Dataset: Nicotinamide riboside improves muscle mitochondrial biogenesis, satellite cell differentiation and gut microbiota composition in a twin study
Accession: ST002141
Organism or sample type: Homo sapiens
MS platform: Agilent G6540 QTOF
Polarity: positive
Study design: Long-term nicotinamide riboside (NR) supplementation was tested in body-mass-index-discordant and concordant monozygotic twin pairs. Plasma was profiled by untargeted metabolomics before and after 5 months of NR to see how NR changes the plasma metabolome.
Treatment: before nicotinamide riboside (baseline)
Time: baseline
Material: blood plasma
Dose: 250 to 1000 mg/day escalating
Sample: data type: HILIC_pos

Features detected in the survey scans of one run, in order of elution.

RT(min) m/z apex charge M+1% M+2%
0.83 429.341 4.6e2 - - -
0.83 390.136 4.5e2 - - -
0.84 742.555 2.1e3 - - -
0.84 466.352 1.4e3 1 36 -
0.84 739.510 8.8e2 - - -
0.84 282.277 8.6e2 - - -
0.84 634.259 6.2e2 - - -
0.84 289.292 5.3e2 - - -
0.84 1502.116 3.8e2 - - -
0.86 380.337 2.0e3 - - -
0.86 363.313 7.5e2 - - -
0.86 386.290 7.5e2 - - -
0.86 1358.824 7.3e2 1 71 -
0.86 175.094 6.4e2 - - -
0.86 122.055 6.4e2 - - -
0.86 384.273 6.3e2 - - -
0.86 412.196 5.7e2 - - -
0.86 484.392 4.9e2 - - -
0.86 566.571 4.4e2 - - -
0.87 444.368 2.1e3 - - -
0.87 123.098 9.9e2 - - -
0.87 322.285 8.6e2 - - -
0.87 162.128 7.8e2 - - -
0.87 194.084 6.7e2 - - -
0.87 137.114 5.5e2 - - -
0.87 601.472 4.4e2 - - -
0.88 138.091 2.1e3 - - -
0.88 116.071 1.8e3 - - -
0.88 717.524 1.2e3 - - -
0.88 464.336 8.1e2 - - -
0.88 378.324 6.9e2 - - -
0.88 391.341 6.7e2 - - -
0.88 719.546 6.2e2 - - -
0.88 351.329 6.2e2 - - -
0.88 290.232 5.2e2 - - -
0.88 131.163 5.0e2 - - -
0.88 334.307 4.6e2 - - -
0.88 256.175 4.6e2 - - -
0.88 128.107 4.4e2 - - -
0.88 369.349 4.2e2 - - -
0.89 227.174 1.7e3 - - -
0.89 384.347 1.5e3 - - -
0.89 358.259 1.4e3 1 39 -
0.89 435.234 1.1e3 - - -
0.89 150.128 1.0e3 - - -
0.89 102.091 9.6e2 - - -
0.89 541.449 8.9e2 - - -
0.89 438.323 8.6e2 - - -
0.89 565.565 7.0e2 - - -
0.89 462.320 5.7e2 - - -
0.89 224.130 4.3e2 - - -
0.90 192.139 1.8e3 - - -
0.90 755.358 1.1e3 - - -
0.90 247.109 1.0e3 - - -
0.90 440.341 8.4e2 - - -
0.90 299.140 8.1e2 - - -
0.90 195.147 8.1e2 - - -
0.90 445.371 7.0e2 - - -
0.90 145.985 6.8e2 - - -
0.90 142.097 4.9e2 - - -
0.90 680.515 3.9e2 - - -
0.91 371.327 1.3e3 - - -
0.91 336.218 1.1e3 - - -
0.91 833.651 8.2e2 - - -
0.91 835.665 7.6e2 - - -
0.91 738.354 7.5e2 - - -
0.91 825.681 5.7e2 - - -
0.91 378.199 4.2e2 - - -
0.92 807.632 2.1e3 - - -
0.92 301.119 1.2e3 - - -
0.92 157.135 1.2e3 - - -
0.92 425.366 1.0e3 - - -
0.92 169.035 9.0e2 - - -
0.92 849.629 6.1e2 - - -
0.92 448.306 6.0e2 - - -
0.92 214.181 5.8e2 - - -
0.92 59.060 4.7e2 - - -
0.93 781.617 1.9e3 - - -
0.93 773.653 1.6e3 1 57 -
0.93 466.247 1.3e3 2 46 -
0.93 391.282 7.5e2 - - -
0.93 213.196 6.1e2 - - -
0.93 280.239 5.8e2 - - -
0.93 803.602 5.5e2 - - -
0.93 688.524 5.5e2 - - -
0.93 365.345 5.3e2 - - -
0.93 90.935 4.8e2 - - -
0.93 496.174 4.5e2 - - -
0.94 213.123 1.4e3 - - -
0.94 212.144 1.4e3 - - -
0.94 337.142 1.3e3 - - -
0.94 537.535 1.2e3 - - -
0.94 177.067 1.1e3 - - -
0.94 266.155 1.0e3 - - -
0.94 145.097 9.9e2 - - -
0.94 805.617 9.3e2 - - -
0.94 242.222 8.0e2 - - -
0.94 453.343 7.6e2 - - -
0.94 243.134 7.5e2 - - -
0.94 391.289 6.4e2 - - -
0.94 321.216 5.4e2 - - -
0.94 726.554 4.8e2 - - -
0.94 467.255 4.1e2 - - -
0.94 251.128 4.0e2 - - -
0.95 779.602 1.2e3 - - -
0.95 129.103 9.4e2 - - -
0.95 285.298 8.1e2 - - -
0.95 451.164 8.0e2 - - -
0.95 752.570 7.0e2 - - -
0.95 243.206 6.8e2 - - -
0.95 364.141 6.7e2 - - -
0.95 298.187 6.6e2 - - -
0.95 193.141 6.3e2 - - -
0.95 127.074 4.4e2 - - -
0.95 498.400 4.3e2 - - -
0.95 197.129 4.2e2 - - -
0.95 278.191 4.0e2 - - -
0.95 248.143 3.8e2 - - -
0.96 755.606 2.1e3 - - -
0.96 172.134 2.1e3 - - -
0.96 677.559 2.0e3 - - -
0.96 336.322 1.4e3 - - -
0.96 664.457 1.4e3 - - -
0.96 743.599 1.4e3 - - -
0.96 114.055 9.8e2 - - -
0.96 753.584 9.0e2 - - -
0.96 746.615 8.4e2 - - -
0.96 453.397 8.4e2 - - -
0.96 309.297 7.3e2 - - -
0.96 802.674 5.5e2 - - -
0.96 319.285 5.5e2 - - -
0.96 239.083 5.2e2 - - -
0.96 137.071 5.0e2 - - -
0.96 358.092 4.6e2 - - -
0.96 290.285 4.4e2 - - -
0.96 111.055 4.1e2 - - -
0.96 454.374 3.8e2 - - -
0.96 147.984 3.8e2 - - -
0.97 490.228 8.9e2 - - -
0.97 313.217 7.5e2 - - -
0.97 754.593 7.3e2 - - -
0.97 538.539 6.3e2 - - -
0.97 710.206 5.7e2 - - -
0.97 422.349 5.4e2 - - -
0.97 172.097 5.1e2 - - -
0.97 396.359 4.5e2 - - -
0.98 194.118 1.8e3 - - -
0.98 244.191 1.6e3 1 20 -
0.98 330.228 1.3e3 - - -
0.98 751.574 1.3e3 - - -
0.98 428.337 9.6e2 - - -
0.98 167.056 6.8e2 - - -
0.98 772.586 6.3e2 - - -
0.98 557.446 6.0e2 - - -
0.98 471.195 6.0e2 - - -
0.98 234.220 5.2e2 - - -
0.98 408.176 3.8e2 - - -
0.99 311.314 1.2e3 - - -
0.99 773.645 1.1e3 - - -
0.99 331.235 9.2e2 - - -
0.99 277.200 7.6e2 - - -
0.99 351.330 5.2e2 - - -
0.99 675.675 4.7e2 - - -
0.99 436.357 4.0e2 - - -
0.99 665.458 3.7e2 - - -
1.00 410.290 1.7e3 - - -
1.00 707.489 7.8e2 - - -
1.00 700.547 7.5e2 - - -
1.00 308.186 6.7e2 - - -
1.00 111.091 6.0e2 - - -
1.00 230.176 5.8e2 - - -
1.00 385.348 4.5e2 - - -
1.01 723.541 2.0e3 - - -
1.01 741.530 1.9e3 1 48 26
1.01 105.954 1.7e3 - - -
1.01 245.096 1.6e3 - - -
1.01 312.326 1.1e3 - - -
1.01 333.297 8.2e2 - - -
1.01 828.438 7.0e2 - - -
1.01 141.102 5.9e2 - - -
1.01 224.129 5.8e2 - - -
1.01 262.253 5.2e2 - - -
1.01 206.191 4.7e2 - - -
1.01 319.287 4.2e2 - - -
1.02 739.515 1.2e3 - - -
1.02 1405.133 1.1e3 1 112 73
1.02 125.000 8.3e2 - - -
1.02 767.556 7.7e2 - - -
1.02 615.488 6.8e2 - - -
1.02 803.500 3.9e2 - - -
1.03 384.274 1.1e3 1 38 -
1.03 296.166 1.1e3 - - -
1.03 173.165 7.9e2 - - -
1.03 237.232 7.5e2 - - -
1.03 203.064 7.4e2 - - -
1.03 1432.156 5.9e2 1 69 75
1.03 1461.136 4.8e2 1 86 -
1.03 498.402 3.8e2 - - -
1.03 792.461 3.7e2 - - -
1.04 779.536 8.1e2 - - -
